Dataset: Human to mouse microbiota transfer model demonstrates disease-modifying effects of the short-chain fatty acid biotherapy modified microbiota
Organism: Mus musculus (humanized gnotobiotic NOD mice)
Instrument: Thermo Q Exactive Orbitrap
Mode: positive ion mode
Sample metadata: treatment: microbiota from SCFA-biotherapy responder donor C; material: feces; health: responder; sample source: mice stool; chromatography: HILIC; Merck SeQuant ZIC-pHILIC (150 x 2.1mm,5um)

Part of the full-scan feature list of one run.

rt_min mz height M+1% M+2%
9.19 349.1400 2.4e6 - -
9.19 247.1287 2.2e6 - -
9.19 293.1860 2.1e6 - -
9.19 168.1024 1.7e6 - -
9.19 232.0878 1.5e6 - -
9.19 220.1084 1.5e6 - -
9.19 147.0849 1.4e6 - -
9.19 193.0978 1.2e6 - -
9.19 291.1336 1.1e6 - -
9.20 274.1290 4.4e6 - -
9.20 354.2025 1.8e6 - -
9.20 278.1133 1.5e6 - -
9.20 618.1928 1.1e6 - -
9.22 360.1647 2.7e6 - -
9.22 203.0913 2.5e6 - -
9.22 467.2512 2.3e6 - -
9.22 126.0664 1.4e6 - -
9.22 356.1322 1.2e6 - -
9.22 378.1738 1.1e6 - -
9.22 263.1326 1.1e6 - -
9.23 284.1249 5.1e6 - -
9.23 150.1128 4.1e6 - -
9.23 308.1355 3.8e6 - -
9.23 99.0441 3.5e6 - -
9.23 338.1713 2.8e6 - -
9.23 556.1666 1.8e6 - -
9.23 396.1289 1.3e6 - -
9.23 264.1229 1.3e6 - -
9.23 366.2135 1.3e6 - -
9.23 386.1443 1.2e6 - -
9.23 169.0692 1.1e6 - -
9.23 371.1819 1.0e6 - -
9.23 234.0435 1.0e6 - -
9.25 216.0697 2.8e6 - -
9.25 180.0771 1.4e6 - -
9.26 286.1419 5.7e6 - -
9.26 617.1906 3.4e6 - -
9.26 213.0874 3.2e6 - -
9.26 374.2370 1.6e6 - -
9.26 293.1124 1.4e6 - -
9.26 199.1188 1.1e6 - -
9.26 286.1066 1.1e6 - -
9.26 219.0973 1.0e6 - -
9.28 257.1500 3.0e6 - -
9.28 406.2087 1.8e6 - -
9.28 263.1026 1.7e6 - -
9.28 185.0815 1.7e6 - -
9.28 280.2026 1.1e6 - -
9.28 359.1819 1.1e6 - -
9.29 173.0813 2.4e6 - -
9.29 327.1687 1.3e6 - -
9.29 334.1289 1.2e6 - -
9.29 322.1427 1.2e6 - -
9.29 395.2165 1.1e6 - -
9.31 253.0935 5.5e6 - -
9.31 218.0927 2.4e6 - -
9.31 220.0831 1.9e6 - -
9.31 232.0612 1.4e6 - -
9.32 172.1085 5.1e6 - -
9.32 111.0441 3.1e6 - -
9.32 276.1596 2.2e6 - -
9.32 239.1232 2.1e6 - -
9.32 148.0971 1.3e6 - -
9.32 340.1384 1.1e6 - -
9.34 320.1607 2.2e6 - -
9.34 282.1198 1.8e6 - -
9.34 364.1871 1.0e6 - -
9.34 523.2269 1.0e6 - -
9.35 237.0859 5.4e6 - -
9.35 275.0756 3.6e6 - -
9.35 409.1731 3.5e6 - -
9.35 455.1163 2.9e6 - -
9.35 254.1141 2.8e6 - -
9.35 269.1495 2.7e6 - -
9.35 291.1081 2.0e6 - -
9.35 345.1658 1.6e6 - -
9.35 142.0502 1.4e6 - -
9.35 243.1179 1.1e6 - -
9.37 262.1656 3.9e6 - -
9.37 241.1019 2.0e6 - -
9.37 225.0873 1.9e6 - -
9.37 188.0381 1.7e6 - -
9.37 367.1497 1.3e6 - -
9.37 233.0921 1.1e6 - -
9.38 271.1299 5.5e6 - -
9.38 110.0602 2.8e6 - -
9.38 241.0712 2.5e6 - -
9.38 229.1298 1.6e6 - -
9.38 178.1079 1.3e6 - -
9.40 318.1817 1.9e6 - -
9.40 168.0330 1.7e6 - -
9.40 267.1211 1.7e6 - -
9.40 324.1923 1.1e6 - -
9.40 200.1287 1.0e6 - -
9.41 334.0927 3.8e6 25 -
9.41 174.0224 3.0e6 - -
9.41 198.1130 2.6e6 - -
9.41 227.1285 1.6e6 - -
9.41 288.1234 1.1e6 - -
9.41 362.1437 1.1e6 - -
9.43 321.1575 3.7e6 - -
9.43 126.0222 1.8e6 - -
9.43 331.1501 1.6e6 - -
9.43 209.1183 1.6e6 - -
9.43 278.1025 1.4e6 - -
9.43 277.0857 1.3e6 - -
9.43 377.1683 1.2e6 - -
9.43 350.2078 1.2e6 - -
9.44 326.1223 4.7e6 - -
9.44 245.1500 3.1e6 - -
9.44 186.1130 2.5e6 - -
9.44 324.1667 1.9e6 - -
9.44 303.1346 1.7e6 - -
9.44 241.1550 1.6e6 - -
9.44 371.1450 1.6e6 - -
9.44 383.1455 1.5e6 - -
9.44 309.0966 1.3e6 - -
9.44 291.0860 1.1e6 - -
9.44 364.1385 1.0e6 - -
9.44 334.1765 1.0e6 - -
9.44 318.1548 1.0e6 - -
9.46 294.1563 3.6e6 - -
9.46 162.0765 3.5e6 - -
9.46 113.0347 3.3e6 - -
9.46 187.1083 2.7e6 - -
9.46 295.1046 2.2e6 - -
9.46 100.0758 1.8e6 - -
9.46 356.1475 1.6e6 - -
9.46 206.1393 1.5e6 - -
9.46 313.1529 1.1e6 - -
9.46 367.1871 1.1e6 - -
9.47 396.1926 2.2e6 38 -
9.47 209.0539 1.9e6 - -
9.47 394.1981 1.3e6 - -
9.47 324.1081 1.2e6 - -
9.49 244.0816 2.6e6 - -
9.49 394.1620 1.7e6 - -
9.50 225.1237 5.3e6 - -
9.50 214.1192 4.0e6 - -
9.50 224.1034 3.6e6 - -
9.50 357.1658 1.5e6 - -
9.50 147.0849 1.3e6 - -
9.50 336.1565 1.3e6 - -
9.50 360.1289 1.2e6 - -
9.50 155.0931 1.1e6 - -
9.50 226.1187 1.0e6 - -
9.52 152.0709 5.7e6 - -
9.52 229.1550 4.0e6 - -
9.52 224.1134 2.1e6 - -
9.52 233.1133 1.8e6 - -
9.52 225.0980 1.3e6 - -
9.52 334.1493 1.2e6 - -
9.53 376.1606 5.0e6 29 -
9.53 382.2088 1.5e6 - -
9.53 229.1438 1.0e6 - -
9.55 235.1083 1.5e6 - -
9.55 282.1544 1.3e6 - -
9.55 376.1861 1.2e6 - -
9.56 387.1757 3.2e6 - -
9.56 264.1451 2.2e6 - -
9.56 207.0869 1.5e6 - -
9.56 367.1497 1.1e6 - -
9.58 348.1450 1.3e6 - -
9.58 381.1779 1.2e6 - -
9.58 350.1440 1.1e6 - -
9.59 400.1601 1.7e6 - -
9.59 481.3025 1.4e6 - -
9.59 386.1446 1.2e6 - -
9.61 250.1292 2.6e6 - -
9.61 250.0938 2.5e6 - -
9.61 166.0503 1.8e6 - -
9.61 338.2081 1.2e6 - -
9.62 436.1837 3.8e6 - -
9.62 292.1662 1.6e6 - -
9.62 341.2628 1.3e6 - -
9.62 395.1824 1.0e6 - -
9.64 309.1446 5.2e6 34 -
9.64 370.1628 1.9e6 - -
9.64 273.1089 1.2e6 - -
9.64 406.1807 1.0e6 - -
9.66 158.1180 4.7e6 - -
9.66 286.0928 2.4e6 - -
9.66 254.1243 2.1e6 - -
9.66 299.1604 1.9e6 - -
9.66 170.0928 1.9e6 - -
9.66 392.1827 1.6e6 - -
9.66 172.0609 1.6e6 - -
9.66 178.0711 1.3e6 - -
9.66 120.0658 1.2e6 - -
9.66 310.1291 1.0e6 - -
9.67 238.0828 5.3e6 - -
9.67 586.1769 3.3e6 - -
9.67 278.0642 2.4e6 - -
9.67 100.0394 1.5e6 - -
9.67 355.1868 1.5e6 - -
9.67 416.1554 1.2e6 - -
9.69 239.1143 5.8e6 - -
9.69 207.1062 3.3e6 - -
9.69 330.2140 2.9e6 - -
9.69 231.1342 2.3e6 - -
9.69 295.1850 1.8e6 - -
9.69 377.1351 1.8e6 - -
9.69 229.0691 1.7e6 - -
9.69 241.0821 1.4e6 - -
9.69 181.0977 1.3e6 - -
9.69 186.0403 1.2e6 - -
9.69 318.1183 1.2e6 - -
9.69 276.1336 1.2e6 - -
9.70 270.1336 5.8e6 - -
9.70 344.1830 3.5e6 - -
9.70 217.0716 1.9e6 - -
9.70 250.1079 1.6e6 - -
9.70 266.1138 1.4e6 - -
9.70 362.1438 1.2e6 - -
9.70 322.1130 1.2e6 - -
9.70 227.0667 1.2e6 - -
9.70 421.1615 1.1e6 - -
9.72 177.0664 4.8e6 - -
9.72 238.0711 3.4e6 - -
9.72 525.2682 1.6e6 - -
9.72 344.1330 1.2e6 - -
9.73 259.0803 2.0e6 - -
9.73 201.1068 1.4e6 - -
9.73 346.1495 1.3e6 - -
9.73 149.0812 1.2e6 - -
9.73 362.1802 1.2e6 - -
9.73 141.1138 1.1e6 - -
9.73 263.1136 1.1e6 - -
9.73 310.1142 1.0e6 - -
9.73 460.1814 1.0e6 - -
9.75 212.1041 3.1e6 - -
9.75 168.0770 1.6e6 - -
9.75 202.0716 1.5e6 - -
9.75 336.1289 1.5e6 - -
9.76 203.1032 2.9e6 - -
9.76 175.1165 1.8e6 - -
9.76 293.1238 1.6e6 - -
9.76 235.0716 1.2e6 - -
9.76 410.1651 1.0e6 - -
9.78 212.1398 2.1e6 - -
9.78 378.1187 1.3e6 - -
9.79 210.1131 3.9e6 - -
9.79 264.0736 2.2e6 - -
9.79 167.0377 1.5e6 - -
9.79 265.1915 1.3e6 - -
9.81 175.1084 3.1e6 - -
9.81 138.0552 2.6e6 - -
9.81 328.1607 2.0e6 - -
9.81 356.1476 1.3e6 - -
9.81 300.1066 1.3e6 - -
9.82 237.1603 4.1e6 - -
9.82 239.1030 3.5e6 - -
9.82 196.1084 1.7e6 - -
9.82 306.1818 1.4e6 - -
9.82 153.0662 1.2e6 - -
9.82 348.1927 1.2e6 - -
9.82 169.0614 1.1e6 - -
9.84 245.0770 2.7e6 - -
9.84 276.1084 2.5e6 - -
9.84 269.1254 1.2e6 - -
9.84 219.0872 1.1e6 - -
9.85 113.0347 3.8e6 - -
9.85 183.0770 3.2e6 - -
9.85 314.1730 2.9e6 - -
9.85 338.1438 1.1e6 - -
9.85 333.1157 1.0e6 - -
9.87 253.0935 5.3e6 - -
9.87 154.0868 5.0e6 - -
9.87 410.1579 1.3e6 - -
9.87 233.0925 1.1e6 - -
9.88 164.0746 5.3e6 - -
9.88 161.0924 2.8e6 - -
9.88 209.0927 2.5e6 - -
9.88 383.1812 1.8e6 - -
9.88 114.0552 1.6e6 - -
9.88 118.0653 1.3e6 - -
9.88 103.0544 1.2e6 - -
9.88 241.0942 1.2e6 - -
9.88 202.1189 1.1e6 - -
9.88 338.1233 1.1e6 - -
9.88 291.1339 1.0e6 - -
9.90 309.1809 4.2e6 - -
9.90 129.1049 3.8e6 - -
9.90 256.1404 3.3e6 - -
9.90 439.1726 1.2e6 - -
9.90 298.0911 1.2e6 - -
9.90 149.0601 1.1e6 - -
9.91 243.1075 3.4e6 - -
9.91 171.1132 2.7e6 - -
9.91 232.1298 2.1e6 - -
9.91 126.0663 1.7e6 - -
9.91 402.1756 1.3e6 - -
9.91 131.0494 1.2e6 - -
9.91 315.1050 1.2e6 - -
9.91 385.1626 1.0e6 - -
9.93 171.0656 1.9e6 - -
9.94 277.1174 3.5e6 - -
9.94 311.1601 3.4e6 - -
9.94 282.1331 2.8e6 - -
9.94 201.1240 1.3e6 - -
9.96 332.1711 2.3e6 - -
9.96 250.0738 1.0e6 - -
9.97 270.1095 4.1e6 - -
9.97 193.0979 2.5e6 - -
9.97 291.1196 1.5e6 - -
9.97 175.1236 1.2e6 - -
9.97 478.2292 1.1e6 - -
9.97 316.1016 1.0e6 - -
9.97 362.1438 1.0e6 - -
9.99 167.0823 3.5e6 - -
9.99 239.1396 2.5e6 - -
9.99 208.0832 2.2e6 - -
9.99 145.0499 1.1e6 - -
10.00 190.0981 5.9e6 - -
10.00 229.1440 1.9e6 - -
10.00 247.1546 1.6e6 - -
10.00 313.1766 1.2e6 - -
10.00 209.1290 1.1e6 - -
10.02 201.0959 2.2e6 - -
10.02 369.1651 2.1e6 - -
10.02 230.9939 1.8e6 - -
10.02 266.1248 1.5e6 - -
10.02 129.0549 1.3e6 - -
10.02 235.1081 1.2e6 - -
10.02 211.1336 1.1e6 - -
10.02 150.0765 1.0e6 - -
10.03 216.0983 2.3e6 - -
10.03 241.0707 1.6e6 - -
10.03 310.1501 1.3e6 - -
10.03 397.1612 1.3e6 - -
10.03 189.0748 1.2e6 - -
10.03 184.1186 1.1e6 - -
10.05 238.1553 1.1e6 - -
10.05 222.1130 1.1e6 - -
10.06 426.2243 3.0e6 - -
10.06 341.1342 2.0e6 - -
10.06 172.1085 1.7e6 - -
10.06 252.9759 1.2e6 - -
10.08 198.1243 4.5e6 - -
10.09 238.0939 5.8e6 - -
10.09 455.1167 3.3e6 19 -
10.09 243.0871 2.5e6 - -
10.09 541.3395 2.5e6 38 -
10.09 284.1242 1.5e6 - -
10.09 238.1286 1.3e6 - -
10.11 287.1238 5.8e6 - -
10.11 214.0711 5.6e6 - -
10.11 329.1336 2.4e6 - -
10.11 199.1084 2.2e6 - -
10.11 246.1174 2.1e6 - -
10.11 137.0272 1.8e6 - -
10.11 328.1523 1.8e6 - -
10.11 356.0748 1.7e6 - -
10.11 142.0502 1.5e6 - -
10.11 217.0906 1.5e6 - -
10.11 415.1828 1.4e6 - -
10.11 201.1067 1.1e6 - -
10.12 186.1130 3.2e6 - -
10.12 337.1387 2.9e6 - -
10.12 354.1668 1.5e6 - -
10.12 296.0747 1.2e6 - -
10.14 200.1287 2.4e6 - -
10.14 191.1030 2.4e6 - -
10.14 282.0962 2.4e6 - -
10.14 253.1299 1.1e6 - -
10.14 407.1835 1.1e6 - -
10.15 184.0974 5.0e6 - -
10.15 304.1657 4.2e6 - -
10.15 298.1768 1.2e6 - -
10.15 251.1396 1.2e6 - -
10.17 279.1708 1.7e6 - -
10.17 352.1523 1.4e6 - -
10.17 356.1469 1.1e6 - -
10.18 281.1117 4.0e6 - -
10.18 335.1452 1.9e6 - -
10.18 264.0858 1.5e6 - -
10.18 250.1075 1.1e6 - -
10.18 330.1538 1.0e6 - -
10.20 114.0664 5.1e6 - -
10.20 159.0281 4.3e6 - -
10.20 358.1628 2.9e6 - -
10.20 294.1199 2.4e6 - -
10.20 266.1872 1.6e6 - -
10.20 138.0433 1.3e6 - -
10.22 242.1238 1.6e6 - -
10.22 159.1132 1.1e6 - -
10.23 247.0800 2.6e6 - -
10.23 364.1370 2.3e6 - -
10.23 305.1707 2.0e6 - -
10.23 148.0972 1.1e6 - -
10.25 218.0928 2.1e6 - -
10.25 285.1437 2.0e6 - -
10.25 381.1655 1.7e6 - -
10.25 233.0660 1.3e6 - -
10.26 226.1187 1.9e6 - -
10.26 216.1347 1.4e6 - -
10.26 215.0925 1.1e6 - -
10.28 455.1893 4.4e6 26 -
10.28 231.1174 3.0e6 - -
10.28 250.0808 2.3e6 - -
